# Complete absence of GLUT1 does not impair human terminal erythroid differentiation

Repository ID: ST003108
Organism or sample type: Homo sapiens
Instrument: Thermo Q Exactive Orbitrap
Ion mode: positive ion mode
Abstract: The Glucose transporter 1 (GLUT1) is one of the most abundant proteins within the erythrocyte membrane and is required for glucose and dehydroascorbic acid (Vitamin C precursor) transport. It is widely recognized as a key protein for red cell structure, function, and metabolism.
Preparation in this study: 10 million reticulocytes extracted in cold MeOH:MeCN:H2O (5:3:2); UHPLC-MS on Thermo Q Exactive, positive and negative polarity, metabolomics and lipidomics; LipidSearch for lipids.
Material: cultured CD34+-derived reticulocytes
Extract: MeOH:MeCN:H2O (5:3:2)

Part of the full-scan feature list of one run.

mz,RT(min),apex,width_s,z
304.1501,1.69,2.0e5,2,-
292.4428,1.69,1.8e5,1,-
315.1337,1.69,1.6e5,1,-
73.5327,1.69,1.5e5,4,-
170.0812,1.69,1.2e5,2,-
193.1385,1.69,9.7e4,2,-
110.0091,1.69,9.4e4,13,-
200.0917,1.69,9.3e4,2,-
229.1547,1.69,8.9e4,2,-
157.0835,1.69,8.3e4,2,-
89.0604,1.69,6.9e4,3,-
151.0353,1.69,6.7e4,4,-
132.1021,1.69,6.2e4,4,-
151.0965,1.69,5.7e4,4,-
82.0146,1.69,5.6e4,5,-
238.6620,1.69,5.5e4,2,-
143.0942,1.69,3.6e4,2,-
86.0972,1.69,3.3e4,4,-
83.0395,1.69,2.7e4,4,-
122.0273,1.69,2.5e4,3,-
74.5315,1.69,2.3e4,2,-
114.9645,1.69,2.2e4,58,-
109.1017,1.70,2.5e5,2,-
231.1704,1.70,2.5e5,2,-
94.0457,1.70,2.1e5,12,-
146.0601,1.70,1.7e5,1,-
77.9996,1.70,1.2e5,64,-
177.1122,1.70,1.1e5,2,-
364.1866,1.70,1.0e5,2,-
231.1203,1.70,9.9e4,4,-
226.0711,1.70,9.5e4,1,-
80.0503,1.70,8.2e4,14,-
144.0809,1.70,7.7e4,2,-
83.5366,1.70,7.2e4,4,-
111.0445,1.70,6.5e4,4,-
123.0407,1.70,6.0e4,4,-
130.0653,1.70,4.8e4,4,-
95.0445,1.70,3.6e4,7,-
150.1278,1.70,3.3e4,6,-
94.5463,1.70,2.7e4,4,-
322.1761,1.71,7.0e4,2,-
180.1020,1.71,4.4e4,2,-
158.0965,1.71,3.7e4,2,-
112.0762,1.71,3.3e4,2,-
197.0782,1.71,2.6e4,2,-
714.9762,1.72,3.0e5,1,-
202.1802,1.72,1.6e5,3,-
140.0707,1.72,1.4e5,2,-
110.0605,1.72,1.1e5,2,-
200.1646,1.72,1.1e5,1,-
195.0765,1.72,7.4e4,2,-
151.0243,1.72,4.7e4,3,-
225.1097,1.72,2.4e5,2,-
152.0707,1.72,1.8e5,2,-
209.1384,1.72,1.6e5,2,-
167.1068,1.72,1.6e5,2,-
135.1017,1.72,1.0e5,2,-
156.1021,1.72,7.6e4,3,-
168.0656,1.72,6.4e4,2,-
99.0143,1.72,5.9e4,9,-
122.0603,1.72,2.3e4,4,-
416.2278,1.73,3.1e5,1,-
228.0868,1.73,1.8e5,2,-
210.0762,1.73,1.4e5,2,-
464.2062,1.73,1.4e5,1,-
160.0428,1.73,1.3e5,3,-
308.0909,1.73,1.3e5,9,-
253.1645,1.73,1.2e5,2,-
99.0811,1.73,1.1e5,3,-
144.0656,1.73,1.0e5,9,-
258.0973,1.73,8.1e4,2,-
441.1439,1.73,7.0e4,2,-
197.1285,1.73,3.9e4,2,-
185.1178,1.73,3.9e4,4,-
255.0586,1.73,3.2e4,4,-
157.1223,1.73,2.7e4,63,-
138.0551,1.74,2.8e5,2,-
257.0995,1.74,2.4e5,2,-
159.0837,1.74,2.0e5,4,-
608.3854,1.74,1.8e5,1,-
113.0602,1.74,1.5e5,2,-
198.0762,1.74,1.4e5,5,-
562.3434,1.74,1.1e5,1,-
199.0753,1.74,7.0e4,71,-
158.1177,1.74,6.4e4,2,-
348.7225,1.74,2.2e5,1,-
340.2093,1.74,2.1e5,1,-
318.1962,1.74,2.1e5,1,-
326.7093,1.74,1.9e5,1,-
357.2357,1.74,1.8e5,1,-
91.0397,1.74,1.2e5,3,-
245.0921,1.74,1.2e5,2,-
628.3824,1.74,1.1e5,1,-
606.3696,1.74,1.0e5,1,-
584.3565,1.74,9.6e4,2,-
721.3841,1.74,9.5e4,1,-
721.3369,1.74,8.8e4,2,-
314.2173,1.74,8.7e4,1,-
203.0816,1.74,7.7e4,2,-
721.2388,1.74,7.2e4,1,-
631.2529,1.74,4.6e4,2,-
436.2113,1.75,2.5e5,2,-
149.0234,1.75,2.2e5,76,-
193.1436,1.75,1.7e5,2,-
401.2621,1.75,1.6e5,1,-
392.7485,1.75,1.3e5,1,-
423.2750,1.75,1.1e5,1,-
478.2220,1.75,1.0e5,1,-
260.1857,1.75,8.9e4,1,-
384.2353,1.75,8.6e4,1,-
462.1904,1.75,8.5e4,2,-
110.5222,1.75,7.3e4,3,-
208.0606,1.75,6.6e4,2,-
117.0914,1.75,5.6e4,3,-
211.0939,1.75,5.2e4,4,-
658.5652,1.75,4.8e4,3,-
223.0938,1.75,4.6e4,8,-
189.1486,1.75,4.3e4,2,-
199.1804,1.75,4.2e4,77,-
459.2564,1.75,3.5e4,2,-
180.0656,1.75,3.4e4,5,-
170.1177,1.76,2.9e5,2,-
434.1957,1.76,1.7e5,1,-
171.1380,1.76,1.3e5,2,-
251.1253,1.76,9.4e4,2,-
118.0322,1.76,9.2e4,5,-
142.1227,1.76,7.1e4,3,-
213.1101,1.76,4.9e4,3,-
239.1754,1.76,3.1e4,3,-
201.1598,1.77,2.6e5,3,-
90.5266,1.77,2.0e5,8,-
129.0912,1.77,1.7e5,3,-
282.1911,1.77,9.8e4,1,-
97.5150,1.77,5.8e4,54,-
113.1077,1.77,4.9e4,2,-
243.1219,1.77,4.5e4,2,-
377.1343,1.77,4.2e4,3,-
119.0140,1.77,2.5e4,7,-
133.9748,1.77,2.2e4,12,-
101.0119,1.77,1.5e4,3,-
123.1171,1.78,2.8e5,2,-
213.1417,1.78,2.3e5,3,-
484.1745,1.78,1.7e5,2,-
111.1173,1.78,1.6e5,1,-
154.0863,1.78,1.5e5,3,-
251.1025,1.78,1.3e5,2,-
83.0863,1.78,9.3e4,5,-
171.0989,1.78,7.4e4,1,-
125.0599,1.78,5.4e4,8,-
88.0049,1.78,5.0e4,20,-
209.0783,1.78,4.7e4,2,-
80.9487,1.78,3.2e4,2,-
202.1258,1.78,2.6e4,2,-
185.0811,1.78,2.6e4,2,-
102.0344,1.78,1.4e5,9,-
301.1180,1.78,1.3e5,4,-
107.0860,1.78,1.1e5,5,-
383.1211,1.78,8.0e4,3,-
319.1286,1.78,7.4e4,3,-
302.1020,1.78,6.5e4,2,-
245.1381,1.78,6.2e4,2,-
169.0860,1.78,6.0e4,7,-
378.1384,1.78,5.2e4,3,-
136.0758,1.78,5.1e4,5,-
255.1200,1.78,4.7e4,3,-
157.0862,1.78,3.8e4,9,-
124.0759,1.79,2.7e5,2,-
385.2193,1.79,2.1e5,3,1
224.1264,1.79,1.7e5,2,-
184.1332,1.79,1.4e5,1,-
321.1307,1.79,1.1e5,1,-
135.0805,1.79,1.0e5,2,-
217.1545,1.79,9.1e4,2,-
143.1067,1.79,6.8e4,6,-
363.2374,1.79,6.3e4,3,-
299.1482,1.79,6.3e4,2,-
90.0091,1.79,5.3e4,8,-
156.1383,1.79,4.6e4,2,-
325.1619,1.79,3.8e4,3,-
239.1255,1.79,3.6e4,4,-
143.0703,1.79,2.3e4,3,-
187.0627,1.80,3.0e5,1,-
144.0807,1.80,2.8e5,1,-
155.1066,1.80,2.6e5,2,-
172.5305,1.80,2.3e5,1,-
81.5214,1.80,1.7e5,7,-
211.0865,1.80,1.7e5,1,-
117.0576,1.80,1.7e5,1,-
171.5303,1.80,1.4e5,1,-
89.0090,1.80,1.4e5,8,-
183.1017,1.80,1.3e5,5,-
143.0730,1.80,1.2e5,1,-
230.0812,1.80,1.2e5,1,-
169.0759,1.80,1.1e5,1,-
115.0545,1.80,1.1e5,1,-
257.1676,1.80,1.0e5,2,-
123.0807,1.80,1.0e5,11,-
469.1231,1.80,1.0e5,2,2
111.9688,1.80,6.5e4,59,-
267.1199,1.80,5.9e4,3,-
